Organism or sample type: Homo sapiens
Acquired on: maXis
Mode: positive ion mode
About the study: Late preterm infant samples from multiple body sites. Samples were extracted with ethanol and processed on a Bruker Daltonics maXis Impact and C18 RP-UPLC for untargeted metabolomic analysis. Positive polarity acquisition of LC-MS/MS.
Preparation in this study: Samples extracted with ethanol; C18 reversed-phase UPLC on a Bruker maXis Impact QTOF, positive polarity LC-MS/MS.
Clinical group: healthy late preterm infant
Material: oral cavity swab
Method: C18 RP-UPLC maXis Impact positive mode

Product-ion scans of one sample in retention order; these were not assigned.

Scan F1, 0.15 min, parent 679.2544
strong (>30%): 337.1051 365.1352
medium (5-30%): 338.1096 366.1403

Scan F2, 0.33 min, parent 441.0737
strong (>30%): 337.1047
medium (5-30%): 80.9486 96.9218 130.0974 177.0122 200.9732 203.0535 233.0780 338.1085 439.1395

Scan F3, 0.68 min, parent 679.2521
strong (>30%): 337.1045 365.1364
medium (5-30%): 338.1074 366.1398

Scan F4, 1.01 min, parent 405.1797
strong (>30%): 199.0630 217.0746 235.0865 245.0693 263.0791
medium (5-30%): 105.0332 149.0617 218.0772 227.0577 341.1671

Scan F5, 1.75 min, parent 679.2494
strong (>30%): 337.1041 365.1355
medium (5-30%): 338.1066 366.1382

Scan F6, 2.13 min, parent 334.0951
strong (>30%): 149.0591
medium (5-30%): 105.0330 150.0632

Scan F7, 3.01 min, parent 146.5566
strong (>30%): 105.0348
medium (5-30%): 77.0393 95.0483

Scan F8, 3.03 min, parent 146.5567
strong (>30%): 105.0336
medium (5-30%): 77.0380 95.0496 122.0153

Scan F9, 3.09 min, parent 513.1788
strong (>30%): 235.0856 267.1563
medium (5-30%): 149.0598 181.0536 217.0741 233.0691 268.1593 285.0653 337.1048 513.1764

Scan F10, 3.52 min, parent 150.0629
strong (>30%): 105.0347
medium (5-30%): 77.0389 95.0485 106.0377
weak (<5%): 96.0513

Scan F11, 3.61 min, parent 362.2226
strong (>30%): 105.0335 163.0754
medium (5-30%): 73.0259 89.0578 106.0365 133.0855 164.0783 167.0700 181.0491 245.0723

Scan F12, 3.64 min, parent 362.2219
strong (>30%): 105.0330 163.0743
medium (5-30%): 89.0585 149.0592 164.0774 181.0506 215.0222
weak (<5%): 167.0690 197.0111

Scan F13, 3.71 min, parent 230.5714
strong (>30%): 105.0335 149.0590 179.0014 197.0116 215.0222
medium (5-30%): 77.0383 95.0484 106.0362 160.9904 216.0262

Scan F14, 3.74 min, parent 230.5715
strong (>30%): 105.0332 149.0591 179.0011 197.0119 215.0222
medium (5-30%): 77.0384 95.0485 106.0367 160.9906 163.0275

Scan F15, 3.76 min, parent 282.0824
strong (>30%): 105.0325 179.0015 197.0115 215.0221
medium (5-30%): 77.0381 95.0490 106.0354 149.0591 160.9885 267.0516

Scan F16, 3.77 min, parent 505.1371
strong (>30%): 215.0224 267.0540 285.0639 295.0482 313.0581
medium (5-30%): 179.0020 197.0115 286.0688 296.0521 314.0633

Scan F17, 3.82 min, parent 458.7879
strong (>30%): 233.0781 251.1615
medium (5-30%): 89.0595 133.0860 149.0584 177.1116 215.0229 247.0701 249.1476 252.1637

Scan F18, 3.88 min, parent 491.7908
strong (>30%): 89.0585 133.0854 144.0766 149.0600 177.1115 197.0126 215.0198 267.0541 285.0618 385.0472

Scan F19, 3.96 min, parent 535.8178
strong (>30%): 89.0595 102.0674 133.0856 144.0765 166.0898 177.1112 325.1260
medium (5-30%): 105.0313 233.0774 267.1588

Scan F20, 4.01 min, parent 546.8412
strong (>30%): 337.1045
medium (5-30%): 233.0778 338.1082

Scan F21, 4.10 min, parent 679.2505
strong (>30%): 337.1046 365.1360
medium (5-30%): 338.1054 366.1397
weak (<5%): 367.1406

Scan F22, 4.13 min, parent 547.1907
strong (>30%): 337.1038
medium (5-30%): 233.0774 338.1080

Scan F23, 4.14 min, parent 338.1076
strong (>30%): 105.0332 197.0118 215.0253 336.1859 338.1089
medium (5-30%): 149.0595 163.0731 179.0019 267.0549 285.0655

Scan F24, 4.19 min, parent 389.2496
strong (>30%): 389.2492
medium (5-30%): 105.0335 149.0594 215.0224 267.0540 285.0583
weak (<5%): 233.0745 277.0920 293.0796 333.1642

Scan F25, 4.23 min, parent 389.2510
strong (>30%): 389.2505
medium (5-30%): 105.0335 197.0116 215.0199 217.0797 235.0970 247.0834
weak (<5%): 149.0579 267.0560 282.0816

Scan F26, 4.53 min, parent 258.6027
strong (>30%): 105.0331 163.0752 197.0120 215.0225
medium (5-30%): 95.0483 106.0366 160.9910 164.0795 179.0018 211.0276

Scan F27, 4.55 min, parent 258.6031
strong (>30%): 105.0331 163.0750 197.0121 215.0222
medium (5-30%): 95.0484 106.0362 160.9907 179.0016 216.0257
weak (<5%): 233.0310

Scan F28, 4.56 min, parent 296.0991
strong (>30%): 105.0334 149.0601 163.0745 197.0118 215.0232
medium (5-30%): 106.0373 150.0626 160.9912 178.9989 229.0419

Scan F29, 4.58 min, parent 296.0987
strong (>30%): 105.0335 149.0598 179.0013 197.0110 215.0225
medium (5-30%): 95.0489 160.9921 163.0757 205.0821 267.0561

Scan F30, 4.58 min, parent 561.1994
strong (>30%): 215.0230 295.0842 313.0959 323.0803 341.0903
medium (5-30%): 179.0006 197.0121 261.1082 324.0828 342.0932

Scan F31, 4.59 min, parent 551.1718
strong (>30%): 197.0108 215.0227 295.0849 313.0951 331.0616
medium (5-30%): 179.0003 255.0556 313.0515 314.0984 333.0596

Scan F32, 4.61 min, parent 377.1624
strong (>30%): 197.0119 215.0224 258.1013 295.0850
medium (5-30%): 105.0330 179.0011 197.0834 206.0879 209.0682 313.0956

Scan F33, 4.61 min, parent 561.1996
strong (>30%): 215.0224 295.0848 313.0945 323.0795 341.0901
medium (5-30%): 179.0000 197.0123 314.0999 324.0836 342.0936

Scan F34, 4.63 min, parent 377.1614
strong (>30%): 197.0120 215.0226 258.1013 295.0853
medium (5-30%): 105.0329 160.9910 179.0016 197.0831 206.0882 313.0953

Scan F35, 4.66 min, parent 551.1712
strong (>30%): 215.0226 295.0851 313.0950 331.0616
medium (5-30%): 179.0014 197.0115 313.0502 332.0655 333.0595 515.1938

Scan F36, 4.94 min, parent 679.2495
strong (>30%): 337.1051 365.1359
medium (5-30%): 285.0976 338.1086 366.1400

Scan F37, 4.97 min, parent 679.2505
strong (>30%): 337.1047 365.1355
medium (5-30%): 285.1019 338.1082 366.1373 367.1129
weak (<5%): 247.0865 367.1440

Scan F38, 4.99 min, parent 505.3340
strong (>30%): 505.3336
medium (5-30%): 149.0581 233.0777 261.1126 503.2958
weak (<5%): 163.0743 197.0129 267.1544 285.0678 391.0881

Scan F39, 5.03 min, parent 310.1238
strong (>30%): 116.0163 166.9559
medium (5-30%): 71.0122 100.0210 118.0314 167.9596 184.9669
weak (<5%): 168.9530 215.0221

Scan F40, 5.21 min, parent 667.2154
strong (>30%): 337.1055 353.0995
medium (5-30%): 338.1095 351.1804 354.1048 622.0302

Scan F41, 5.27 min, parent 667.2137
strong (>30%): 337.1050 353.0998
medium (5-30%): 227.1419 338.1084 354.1030 549.2326 609.2489
weak (<5%): 335.2195 610.2534

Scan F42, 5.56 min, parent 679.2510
strong (>30%): 337.1046 365.1363
medium (5-30%): 338.1075 366.1406

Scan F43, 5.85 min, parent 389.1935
strong (>30%): 119.0481 233.0791 389.1944
medium (5-30%): 105.0315 105.0698 149.0603 197.0125 215.0238 247.0848 267.1212

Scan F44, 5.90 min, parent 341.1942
strong (>30%): 105.0333 163.0761 341.1955
medium (5-30%): 149.0602 164.0765 215.0212
weak (<5%): 135.0769 197.0150 285.1334

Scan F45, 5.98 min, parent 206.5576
strong (>30%): 105.0338 179.0022 197.0128
medium (5-30%): 77.0384 95.0489 106.0383 117.0026 150.9830 160.9922 198.0160

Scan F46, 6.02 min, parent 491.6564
strong (>30%): 105.0333 149.0597 334.0973
medium (5-30%): 215.0230 285.0649 335.1000 371.0811 389.0913 475.1069 476.1102

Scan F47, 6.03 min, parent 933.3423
strong (>30%): 619.2259 620.2289
medium (5-30%): 469.0481 621.2280 637.2361
weak (<5%): 638.2385

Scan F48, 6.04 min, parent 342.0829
strong (>30%): 105.0334 149.0595
medium (5-30%): 150.9839 163.0755 168.9939 195.0104 212.9847 230.9948 239.0005 283.0267

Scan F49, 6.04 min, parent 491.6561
strong (>30%): 105.0333 149.0598 334.0972
medium (5-30%): 215.0230 285.0650 335.0998 371.0809 389.0910 475.1070 476.1110

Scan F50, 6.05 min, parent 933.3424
strong (>30%): 619.2258 620.2286
medium (5-30%): 469.0480 621.2281 637.2361

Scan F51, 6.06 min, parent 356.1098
strong (>30%): 105.0333 149.0595
medium (5-30%): 119.0483 179.0012 197.0120 215.0228 311.0797
weak (<5%): 285.0652

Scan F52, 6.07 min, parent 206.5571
strong (>30%): 105.0349 179.0023 197.0122
medium (5-30%): 77.0377 95.0503 106.0367 150.9838 160.9907 168.9916 180.0072

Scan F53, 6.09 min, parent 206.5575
strong (>30%): 105.0338 179.0016 197.0113
medium (5-30%): 77.0383 95.0485 106.0401 117.0032 150.9845 160.9917 202.0188

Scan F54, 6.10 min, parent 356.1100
strong (>30%): 105.0333 149.0595
medium (5-30%): 119.0504 179.0011 197.0127 215.0224 285.0670 311.0802
weak (<5%): 267.0574

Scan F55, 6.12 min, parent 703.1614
strong (>30%): 407.0570
medium (5-30%): 285.0636 389.0479 408.0605 409.0542
weak (<5%): 149.0607 391.0456 410.0586

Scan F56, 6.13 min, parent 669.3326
strong (>30%): 373.2272 391.2375
medium (5-30%): 353.0780 355.2170 371.2121 374.2320 392.2395 669.3333
weak (<5%): 337.1037

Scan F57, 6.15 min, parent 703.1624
strong (>30%): 407.0573
medium (5-30%): 149.0597 285.0655 389.0479 408.0616 409.0548 410.0589
weak (<5%): 215.0223 391.0429

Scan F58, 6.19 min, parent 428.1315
strong (>30%): 105.0324 149.0597 215.0233 263.0433 267.0550 271.0729 285.0649
medium (5-30%): 163.0278 181.0394 245.0320

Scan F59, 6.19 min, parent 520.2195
strong (>30%): 149.0600 184.0735
medium (5-30%): 105.0331 150.0627 193.0854

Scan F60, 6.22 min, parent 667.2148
strong (>30%): 337.1051 373.2271
medium (5-30%): 338.1088 353.0983 355.2162 374.2302 391.2370
weak (<5%): 233.0788 371.2082

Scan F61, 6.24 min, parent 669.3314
strong (>30%): 337.1057 373.2269
medium (5-30%): 233.0786 338.1076 353.0966 355.2172 374.2294 391.2366 392.2429 669.3329

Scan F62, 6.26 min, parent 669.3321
strong (>30%): 337.1049 373.2272 391.2364
medium (5-30%): 338.1086 353.0833 355.2177 371.2090 374.2292 392.2396 669.3287

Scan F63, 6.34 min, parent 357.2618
strong (>30%): 357.2615
medium (5-30%): 105.0329 163.0759
weak (<5%): 119.0499 149.0590 197.0142 231.0530 249.0639 267.0753 355.2864

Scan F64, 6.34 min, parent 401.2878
strong (>30%): 401.2876
medium (5-30%): 215.0246
weak (<5%): 105.0340 149.0591 178.9969 197.0122 285.0640 289.0822 345.1475 399.3045

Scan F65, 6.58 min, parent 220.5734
strong (>30%): 105.0343 179.0022 197.0125 215.0242
medium (5-30%): 77.0395 95.0484 150.9847 160.9914 168.9943 216.0273

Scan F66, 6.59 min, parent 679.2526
strong (>30%): 337.1056 365.1367
medium (5-30%): 338.1089 366.1396

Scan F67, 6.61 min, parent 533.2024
strong (>30%): 105.0333 163.0757 362.1292 503.1387 504.1414
medium (5-30%): 106.0368 215.0234 363.1328 399.1118 521.1497

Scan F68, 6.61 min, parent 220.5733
strong (>30%): 105.0335 179.0019 197.0114 215.0225
medium (5-30%): 77.0388 95.0485 150.9849 160.9916 168.9931 216.0253

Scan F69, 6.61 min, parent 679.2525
strong (>30%): 337.1054 365.1366
medium (5-30%): 338.1088 366.1408

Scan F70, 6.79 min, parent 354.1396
strong (>30%): 105.0342 163.0761
medium (5-30%): 106.0376 199.0459 281.1005 303.0683
weak (<5%): 95.0480

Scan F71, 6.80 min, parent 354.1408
strong (>30%): 105.0333 163.0769
medium (5-30%): 106.0372 199.0440 303.0752

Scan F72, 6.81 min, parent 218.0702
strong (>30%): 105.0344 150.9851 179.0025 197.0131 215.0229
medium (5-30%): 77.0390 95.0500 132.9742 160.9899 168.9952

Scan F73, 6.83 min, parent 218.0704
strong (>30%): 105.0348 150.9834 197.0123 215.0239
medium (5-30%): 77.0389 95.0480 148.9915 160.9916 168.9950 179.0005

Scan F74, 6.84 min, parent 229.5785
strong (>30%): 105.0341 179.0032 197.0123 215.0230
medium (5-30%): 77.0390 95.0493 117.0010 160.9912 216.0261
weak (<5%): 106.0359

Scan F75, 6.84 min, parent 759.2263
strong (>30%): 399.1113 421.2328 435.0891
medium (5-30%): 163.0752 381.1013 400.1143 417.0784 417.2261 436.0930 437.0872

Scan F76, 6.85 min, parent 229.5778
strong (>30%): 105.0336 179.0020 197.0125 215.0230
medium (5-30%): 77.0388 95.0481 160.9923 216.0257

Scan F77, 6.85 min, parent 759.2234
strong (>30%): 399.1115 435.0887 437.0862
medium (5-30%): 163.0756 381.1023 400.1165 417.0788 417.2198 421.2315 436.0920

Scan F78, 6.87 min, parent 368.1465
strong (>30%): 366.1397
medium (5-30%): 105.0328 163.0763 243.0991 244.1034 365.1348
weak (<5%): 106.0369

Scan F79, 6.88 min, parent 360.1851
strong (>30%): 105.0345 163.0773
medium (5-30%): 106.0382 164.0804 215.0257

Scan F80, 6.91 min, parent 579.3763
strong (>30%): 89.0620 121.0672 133.0895 144.0812 177.1175 247.2121 291.2388 407.2140 451.2450 495.2713

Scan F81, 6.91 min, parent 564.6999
strong (>30%): 89.0619 121.0680 133.0893 177.1169 247.2122 291.2409 407.2162 451.2424 495.2729 561.5022

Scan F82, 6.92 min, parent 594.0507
strong (>30%): 89.0615 121.0678 133.0894 144.0812 177.1167 247.2133 291.2401 407.2151 451.2446 495.2708

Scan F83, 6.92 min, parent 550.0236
strong (>30%): 89.0621 121.0681 133.0901 177.1169 247.2139 291.2404 407.2154 451.2421 495.2727
medium (5-30%): 144.0819

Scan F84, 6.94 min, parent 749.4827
strong (>30%): 749.4750
medium (5-30%): 89.0621 133.0901 177.1183 247.2139 291.2422 746.4652 746.9712
weak (<5%): 144.0815 166.0962

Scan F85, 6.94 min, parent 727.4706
strong (>30%): 727.4610
medium (5-30%): 89.0623 133.0903 177.1182 247.2138 291.2418 724.4525 724.9566
weak (<5%): 166.0965 725.4602

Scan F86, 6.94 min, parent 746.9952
strong (>30%): 89.0626 133.0900 177.1182 247.2143 291.2415
medium (5-30%): 121.0688 144.0822 166.0963 407.2181 451.2455

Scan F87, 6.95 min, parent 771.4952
strong (>30%): 771.4891
medium (5-30%): 89.0629 133.0901 144.0822 166.0957 177.1178 247.2143 291.2420 768.4807 768.9838

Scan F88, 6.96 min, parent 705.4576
strong (>30%): 705.4505
medium (5-30%): 89.0628 133.0907 177.1193 247.2152 291.2433 365.1500 702.4410 702.9443
weak (<5%): 703.4463

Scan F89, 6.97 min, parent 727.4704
strong (>30%): 727.4641
medium (5-30%): 89.0629 133.0907 177.1193 247.2154 291.2429 724.4553 724.9597
weak (<5%): 144.0826 725.4609

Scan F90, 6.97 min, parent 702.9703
strong (>30%): 89.0628 133.0908 144.0823 177.1186 247.2150 291.2437 365.1504
medium (5-30%): 121.0690 407.2194 451.2481

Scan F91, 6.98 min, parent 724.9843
strong (>30%): 89.0627 133.0907 144.0825 177.1188 247.2158 291.2436
medium (5-30%): 121.0688 166.0968 365.1490 451.2466

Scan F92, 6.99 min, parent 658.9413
strong (>30%): 89.0627 121.0691 133.0905 144.0824 177.1187 247.2154 291.2423
medium (5-30%): 165.0974 166.0965 451.2465

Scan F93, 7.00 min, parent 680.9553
strong (>30%): 133.0905 337.1171 365.1498
medium (5-30%): 89.0625 121.0688 177.1186 247.2154 291.2426 366.1536 451.2473

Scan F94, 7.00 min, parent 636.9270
strong (>30%): 89.0624 121.0691 133.0909 144.0824 177.1190 247.2145 291.2424
medium (5-30%): 147.0852 407.2201 451.2445

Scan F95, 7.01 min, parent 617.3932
strong (>30%): 617.3908
medium (5-30%): 89.0624 133.0900 247.2147 540.0234 614.3826 614.8843
weak (<5%): 121.0684 177.1179 615.3852

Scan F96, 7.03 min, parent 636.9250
strong (>30%): 89.0619 121.0686 133.0901 144.0818 177.1178 247.2139 291.2421
medium (5-30%): 124.0845 166.0958 337.1165

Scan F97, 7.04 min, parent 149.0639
strong (>30%): 77.0411 95.0518 105.0373
medium (5-30%): 106.0383 149.0655

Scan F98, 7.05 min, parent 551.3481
strong (>30%): 551.3469
medium (5-30%): 89.0618 121.0680 133.0899 247.2137 548.3367 548.8393 549.3403
weak (<5%): 177.1168 407.2158

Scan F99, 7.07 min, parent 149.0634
strong (>30%): 95.0511 105.0364
medium (5-30%): 77.0400 106.0387 149.0631

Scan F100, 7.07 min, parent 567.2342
strong (>30%): 567.2347
medium (5-30%): 133.0880 347.1186 445.1941
weak (<5%): 89.0621 121.0669 177.1172 233.0835 348.1228 446.2004
